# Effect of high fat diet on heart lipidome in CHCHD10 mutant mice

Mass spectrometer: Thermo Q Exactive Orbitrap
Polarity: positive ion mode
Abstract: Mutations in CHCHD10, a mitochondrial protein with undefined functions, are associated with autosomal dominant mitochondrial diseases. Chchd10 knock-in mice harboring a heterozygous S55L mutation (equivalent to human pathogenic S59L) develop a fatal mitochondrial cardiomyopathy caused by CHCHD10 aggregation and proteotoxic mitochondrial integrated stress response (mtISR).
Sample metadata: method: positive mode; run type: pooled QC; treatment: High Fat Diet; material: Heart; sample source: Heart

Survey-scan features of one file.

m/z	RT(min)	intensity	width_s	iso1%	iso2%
812.6106	22.78	1.0e6	13	28	-
678.6382	22.78	8.6e5	10	50	-
1128.3146	22.78	7.6e5	7	111	85
610.5392	22.78	7.4e5	13	-	-
629.5850	22.78	7.0e5	6	41	-
637.5576	22.78	6.9e5	24	-	-
790.6238	22.78	6.5e5	21	-	-
958.8030	22.78	5.3e5	9	-	-
282.2786	22.78	4.1e5	13	-	-
613.5175	22.78	3.8e5	10	-	-
838.6280	22.78	3.6e5	17	-	-
824.7310	22.78	3.5e5	11	-	-
923.7676	22.78	3.5e5	9	-	-
944.7387	22.78	3.5e5	17	-	-
635.5950	22.81	1.5e6	10	46	-
617.5839	22.81	7.6e5	10	-	-
1155.0979	22.81	5.7e5	20	-	-
652.6235	22.81	5.7e5	14	61	-
822.7159	22.81	5.1e5	21	66	-
600.5885	22.81	3.7e5	9	-	-
751.5598	22.81	3.5e5	20	-	-
786.6566	22.83	1.6e6	27	-	-
796.7001	22.83	1.6e6	9	56	-
872.7056	22.83	1.1e6	7	65	-
704.6900	22.83	5.1e5	12	-	-
619.5277	22.83	4.6e5	16	-	-
819.5288	22.83	3.8e5	6	-	-
385.2729	22.83	3.7e5	21	-	-
834.7165	22.86	2.7e6	21	59	-
861.7356	22.86	1.9e6	18	-	-
835.4853	22.86	9.6e5	18	-	-
1028.8015	22.86	8.6e5	10	80	-
699.5932	22.86	5.6e5	10	-	-
853.4934	22.86	3.9e5	9	-	-
852.5156	22.88	6.2e5	16	65	-
1171.7523	22.88	5.2e5	16	81	-
810.6559	22.88	4.1e5	12	-	-
828.6489	22.90	4.0e6	9	54	20
682.6333	22.90	1.1e6	12	50	-
652.6589	22.93	7.2e6	7	49	12
860.7320	22.93	3.0e6	20	-	-
696.6849	22.93	1.2e6	13	45	-
794.6188	22.93	1.0e6	10	-	-
812.6224	22.93	1.0e6	7	-	-
708.6482	22.93	8.2e5	12	-	-
754.6690	22.93	8.1e5	7	-	-
1156.1009	22.93	4.9e5	21	-	-
875.7677	22.93	4.2e5	14	-	-
1069.3481	22.95	4.7e6	7	93	64
1068.3475	22.95	4.3e6	7	-	-
664.6592	22.95	4.2e6	8	58	11
646.6480	22.95	3.0e6	8	37	-
782.6429	22.95	1.6e6	7	60	-
892.7209	22.95	1.4e6	8	84	-
838.6917	22.95	9.6e5	8	54	-
730.6689	22.95	8.9e5	7	-	-
1035.8163	22.95	7.1e5	10	-	-
653.5481	22.95	6.6e5	10	-	-
662.9463	22.95	6.4e5	22	-	-
1183.9284	22.95	6.2e5	7	-	-
806.7228	22.95	5.5e5	6	-	-
780.7066	22.95	5.4e5	7	56	-
910.7485	22.95	5.2e5	20	-	-
806.6848	22.95	4.8e5	7	-	-
876.7632	22.95	4.6e5	10	-	-
936.7633	22.95	4.5e5	26	84	-
661.9492	22.95	4.3e5	7	-	-
1182.9264	22.95	4.2e5	6	-	-
793.6124	22.95	3.8e5	7	-	-
836.6752	22.95	3.5e5	18	-	-
888.7066	22.95	3.5e5	8	-	-
684.6125	22.98	4.1e6	10	53	-
866.7774	22.98	3.2e6	15	55	-
615.5337	22.98	1.9e6	8	47	-
1004.8032	22.98	1.4e6	8	60	58
636.5541	22.98	1.2e6	28	-	-
972.8565	22.98	1.2e6	11	-	-
549.4865	22.98	1.1e6	12	-	-
895.8087	22.98	7.2e5	7	-	-
338.3408	22.98	7.0e5	24	-	-
728.6530	22.98	6.8e5	6	-	-
622.6486	22.98	6.2e5	7	-	-
946.8400	22.98	5.7e5	7	-	-
839.7491	22.98	5.5e5	7	-	-
840.7614	22.98	4.8e5	8	-	-
784.7000	22.98	4.3e5	7	-	-
810.7169	23.00	2.0e6	8	59	-
687.6262	23.00	1.6e6	5	60	-
1042.8181	23.00	1.4e6	8	77	-
704.6541	23.00	1.1e6	6	-	-
1188.7503	23.00	9.2e5	4	-	-
1030.8174	23.00	8.0e5	8	-	-
969.8352	23.00	8.0e5	5	81	-
958.8436	23.00	6.6e5	10	69	-
774.6599	23.00	6.5e5	10	53	-
940.7934	23.00	5.8e5	13	-	-
748.6436	23.00	5.3e5	17	-	-
974.8699	23.00	5.2e5	8	-	-
846.7233	23.00	5.0e5	11	-	-
794.7212	23.00	5.0e5	7	-	-
